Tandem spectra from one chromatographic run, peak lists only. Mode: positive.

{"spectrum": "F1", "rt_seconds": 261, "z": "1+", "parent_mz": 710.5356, "peakList": [[657.5754, 9], [651.3574, 7], [639.5609, 4], [557.4866, 8], [362.2988, 10], [334.3017, 8], [329.2070, 5], [326.2075, 10], [325.2115, 100], [323.1833, 4], [278.2065, 13], [266.1732, 13], [250.1759, 55], [227.1825, 3], [221.1742, 31], [219.1771, 3], [197.0562, 12], [178.1187, 3], [159.1190, 5], [150.0870, 3], [83.0870, 3], [81.0196, 10]]}

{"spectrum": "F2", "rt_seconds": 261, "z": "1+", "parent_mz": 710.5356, "peakList": [[693.3663, 11], [657.5718, 18], [651.3521, 5], [628.4372, 5], [621.5509, 8], [408.3080, 54], [406.2921, 4], [363.3081, 17], [362.6888, 4], [362.2996, 31], [341.2032, 6], [326.2117, 14], [325.2105, 100], [294.1637, 3], [288.1534, 6], [251.1769, 8], [250.1744, 21], [249.1642, 10], [221.1712, 29], [109.0471, 5], [81.0199, 20]]}

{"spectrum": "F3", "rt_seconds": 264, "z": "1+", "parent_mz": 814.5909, "peakList": [[796.5763, 2], [780.5208, 3], [761.5347, 6], [735.6364, 3], [734.6315, 37], [732.1866, 3], [718.5976, 4], [699.5887, 11], [682.5825, 16], [681.5788, 100], [664.2057, 2], [663.5737, 11]]}

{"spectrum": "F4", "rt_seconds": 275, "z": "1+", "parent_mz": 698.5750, "peakList": [[698.5697, 100], [663.5449, 7], [501.3092, 15], [314.3448, 8], [312.2948, 9], [298.3387, 5]]}

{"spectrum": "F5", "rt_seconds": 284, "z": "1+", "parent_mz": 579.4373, "peakList": [[579.4333, 100], [525.8824, 3], [519.3499, 3], [474.9987, 5], [301.2111, 95], [209.0799, 3], [185.0779, 7], [184.0700, 9], [147.0628, 4], [114.0619, 7]]}

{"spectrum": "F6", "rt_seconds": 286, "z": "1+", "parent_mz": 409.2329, "peakList": [[328.2237, 21], [327.2245, 100], [245.0696, 13], [239.1032, 5], [153.0896, 4], [104.9892, 36]]}

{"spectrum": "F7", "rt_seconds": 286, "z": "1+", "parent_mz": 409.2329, "peakList": [[328.2290, 18], [327.2244, 100], [104.9905, 9], [71.0829, 10]]}

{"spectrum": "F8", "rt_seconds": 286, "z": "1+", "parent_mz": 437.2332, "peakList": [[437.2316, 100], [420.3797, 21], [279.2153, 28], [235.1852, 16], [184.0753, 19], [181.0878, 13], [132.9899, 25], [81.0718, 3]]}

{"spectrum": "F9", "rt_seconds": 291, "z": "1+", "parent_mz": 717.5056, "peakList": [[414.2703, 14], [413.2663, 100], [352.2571, 7], [328.2280, 3], [327.2280, 41], [301.1395, 10], [281.1364, 6], [125.0954, 7], [87.0467, 8], [86.0696, 8]]}

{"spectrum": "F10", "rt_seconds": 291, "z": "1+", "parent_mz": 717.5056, "peakList": [[717.4954, 13], [414.2682, 20], [413.2659, 100], [413.1962, 3], [328.2281, 13], [327.2280, 41]]}

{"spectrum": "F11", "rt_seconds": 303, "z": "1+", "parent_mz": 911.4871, "peakList": [[911.4808, 100], [893.6144, 2], [520.3016, 4], [509.1980, 6], [421.0435, 8], [87.0423, 11], [80.9451, 11]]}

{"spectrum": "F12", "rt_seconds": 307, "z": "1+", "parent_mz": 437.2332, "peakList": [[437.2275, 100], [355.1230, 13], [324.2822, 4], [209.1131, 9], [89.0585, 39]]}

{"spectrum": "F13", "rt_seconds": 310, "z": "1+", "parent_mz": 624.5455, "peakList": [[624.5387, 100], [607.5190, 6], [571.4685, 6], [542.2955, 9], [432.3798, 7], [425.3010, 6], [341.2995, 16], [325.3210, 5], [309.2243, 6], [299.2990, 17], [221.1370, 20], [139.1079, 8], [119.0821, 14], [117.0906, 46], [89.0611, 16], [71.0839, 21]]}

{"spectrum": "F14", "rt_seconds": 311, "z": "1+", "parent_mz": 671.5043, "peakList": [[654.5233, 46], [492.4680, 72], [476.4835, 53], [375.2500, 40], [357.0545, 42], [356.2823, 41], [213.0528, 46], [133.1010, 35], [79.0526, 100]]}

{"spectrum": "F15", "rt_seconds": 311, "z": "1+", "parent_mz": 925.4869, "peakList": [[925.4791, 100], [868.5439, 7], [843.5452, 8], [841.0696, 19], [785.4601, 9], [663.3950, 32], [649.5078, 12], [484.1933, 16], [355.2204, 15], [286.9910, 42], [221.1423, 20], [187.1470, 5]]}

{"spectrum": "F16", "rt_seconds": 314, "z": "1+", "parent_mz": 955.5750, "peakList": [[955.5711, 100], [672.4884, 6], [559.2534, 7], [446.2214, 9]]}

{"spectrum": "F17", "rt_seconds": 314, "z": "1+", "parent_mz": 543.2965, "peakList": [[543.2925, 100], [484.7356, 4], [463.6946, 4], [329.1896, 7], [313.2714, 12]]}

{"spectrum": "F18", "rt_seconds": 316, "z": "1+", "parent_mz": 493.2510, "peakList": [[411.2402, 7], [330.2418, 5], [329.2413, 100], [271.2508, 30], [271.1138, 11], [164.1125, 6], [156.0423, 15], [149.1315, 19], [149.0557, 16], [104.9911, 33], [89.0607, 21]]}

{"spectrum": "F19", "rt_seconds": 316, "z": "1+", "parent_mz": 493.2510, "peakList": [[493.2542, 39], [476.6999, 5], [412.2483, 11], [411.2427, 23], [357.1486, 6], [329.2419, 100], [213.1078, 25], [105.9936, 25]]}

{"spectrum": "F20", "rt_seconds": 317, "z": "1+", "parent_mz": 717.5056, "peakList": [[717.4997, 23], [699.5224, 7], [685.4627, 4], [635.4915, 21], [411.2406, 14], [380.2864, 6], [329.2427, 100], [326.1816, 4], [285.1421, 15], [137.0955, 3]]}

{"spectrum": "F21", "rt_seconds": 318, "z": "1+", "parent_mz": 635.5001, "peakList": [[635.4982, 100], [455.3043, 5], [330.2456, 11], [329.2425, 92], [301.1242, 6], [271.1924, 6], [208.2077, 9]]}

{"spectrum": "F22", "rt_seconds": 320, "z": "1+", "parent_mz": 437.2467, "peakList": [[378.2907, 35], [355.2587, 98], [355.1887, 14], [354.8734, 19], [239.1508, 100], [133.0876, 16], [104.9919, 17], [100.1122, 40]]}

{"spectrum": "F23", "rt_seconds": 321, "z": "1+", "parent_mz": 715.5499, "peakList": [[715.5441, 81], [666.5035, 6], [573.4649, 13], [527.4083, 18], [526.4110, 54], [497.4029, 9], [496.3996, 19], [494.9924, 5], [417.2708, 29], [416.2656, 100], [337.2736, 11], [313.2742, 11], [307.1928, 4], [298.3504, 6], [265.2514, 14], [262.1635, 7]]}

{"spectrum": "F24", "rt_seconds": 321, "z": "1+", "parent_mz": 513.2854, "peakList": [[513.2817, 100], [496.3926, 6], [257.1887, 11], [177.1122, 9], [143.0187, 11], [116.0253, 20]]}

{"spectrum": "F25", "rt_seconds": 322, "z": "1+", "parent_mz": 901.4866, "peakList": [[901.4794, 100], [883.5334, 3], [641.5088, 4], [624.5085, 32], [623.5153, 4], [598.5054, 3], [401.2294, 3], [339.3000, 4], [286.9894, 22], [259.1730, 9], [184.0705, 5]]}

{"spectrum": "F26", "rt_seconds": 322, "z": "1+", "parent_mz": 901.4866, "peakList": [[901.4789, 100], [884.5366, 10], [767.1177, 11], [625.5125, 6], [624.8401, 2], [624.5070, 42], [591.3889, 3], [340.2809, 5], [286.9932, 7], [184.0696, 3]]}

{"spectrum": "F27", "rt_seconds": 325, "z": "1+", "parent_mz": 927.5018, "peakList": [[927.4933, 100], [803.5123, 4], [786.4736, 4], [744.5194, 6], [650.5216, 10], [645.2552, 4], [356.0791, 2], [286.9890, 33], [184.0713, 3], [161.1310, 4]]}

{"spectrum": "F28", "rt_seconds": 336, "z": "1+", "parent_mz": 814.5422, "peakList": [[814.5385, 100], [625.5137, 32], [554.4321, 10], [307.1300, 19], [184.0701, 23], [143.0843, 11]]}

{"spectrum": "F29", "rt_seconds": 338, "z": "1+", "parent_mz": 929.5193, "peakList": [[929.5109, 100], [652.5396, 24], [339.2898, 4], [286.9874, 3]]}

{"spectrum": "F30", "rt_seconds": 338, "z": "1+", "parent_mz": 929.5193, "peakList": [[929.5110, 100], [913.4977, 2], [913.4658, 2], [652.5402, 10], [485.2114, 6], [286.9837, 11]]}

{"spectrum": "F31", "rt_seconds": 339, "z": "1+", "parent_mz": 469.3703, "peakList": [[469.3677, 100], [283.1781, 6], [223.9694, 4], [73.0656, 11]]}

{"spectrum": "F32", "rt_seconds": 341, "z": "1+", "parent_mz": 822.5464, "peakList": [[804.5541, 9], [784.4974, 4], [763.4933, 3], [682.4551, 3], [638.5264, 14], [637.5188, 100], [479.3358, 3], [351.2563, 11], [327.2910, 3], [187.1124, 5], [184.0712, 10], [177.1613, 9], [164.0588, 3], [120.9660, 3], [95.0835, 5], [88.0399, 3], [79.0541, 6]]}

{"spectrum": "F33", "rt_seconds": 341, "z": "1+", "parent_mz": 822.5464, "peakList": [[822.5582, 28], [804.5447, 7], [638.5212, 18], [637.5195, 100], [419.2535, 9], [205.1210, 2], [184.0720, 23]]}

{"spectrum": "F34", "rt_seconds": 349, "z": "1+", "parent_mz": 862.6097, "peakList": [[805.5825, 13], [804.5544, 100], [695.5309, 3], [678.5512, 9], [677.5482, 21], [603.5323, 4], [601.5122, 3], [511.3902, 4], [206.1022, 7], [184.0752, 67], [135.1150, 7]]}

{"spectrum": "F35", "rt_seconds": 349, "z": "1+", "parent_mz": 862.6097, "peakList": [[826.5375, 9], [805.5537, 17], [804.5534, 100], [677.5460, 6], [602.5228, 9], [553.7460, 4], [184.0740, 19]]}

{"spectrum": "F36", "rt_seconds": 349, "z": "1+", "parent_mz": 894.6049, "peakList": [[894.6019, 100], [673.3134, 6], [184.0744, 43]]}

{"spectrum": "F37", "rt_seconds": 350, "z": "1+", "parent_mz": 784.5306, "peakList": [[784.5317, 67], [726.4484, 17], [725.4506, 100], [601.4610, 11], [600.5302, 5], [313.2679, 10], [184.0737, 13], [177.1110, 38], [144.1393, 8]]}

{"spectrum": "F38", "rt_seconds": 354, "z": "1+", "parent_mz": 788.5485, "peakList": [[788.5548, 100], [729.4540, 3], [647.5018, 21], [603.5328, 52], [184.0729, 32]]}

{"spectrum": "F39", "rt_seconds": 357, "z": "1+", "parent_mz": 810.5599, "peakList": [[810.5695, 100], [792.6378, 8], [626.5160, 14], [625.5198, 56], [186.0762, 4], [184.0727, 26], [117.0716, 10]]}

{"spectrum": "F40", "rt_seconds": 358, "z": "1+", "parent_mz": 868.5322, "peakList": [[868.5248, 100], [855.5741, 12], [810.4470, 14], [809.4466, 48], [685.4628, 4], [651.5379, 10], [184.0728, 42], [104.1080, 22]]}

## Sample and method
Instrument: 6560 Q-TOF LC/MS
Study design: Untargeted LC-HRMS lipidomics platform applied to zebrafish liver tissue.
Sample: run type: pooled QC
Study: Lipidomics of zebrafish liver tissues
Tags: lipidomics
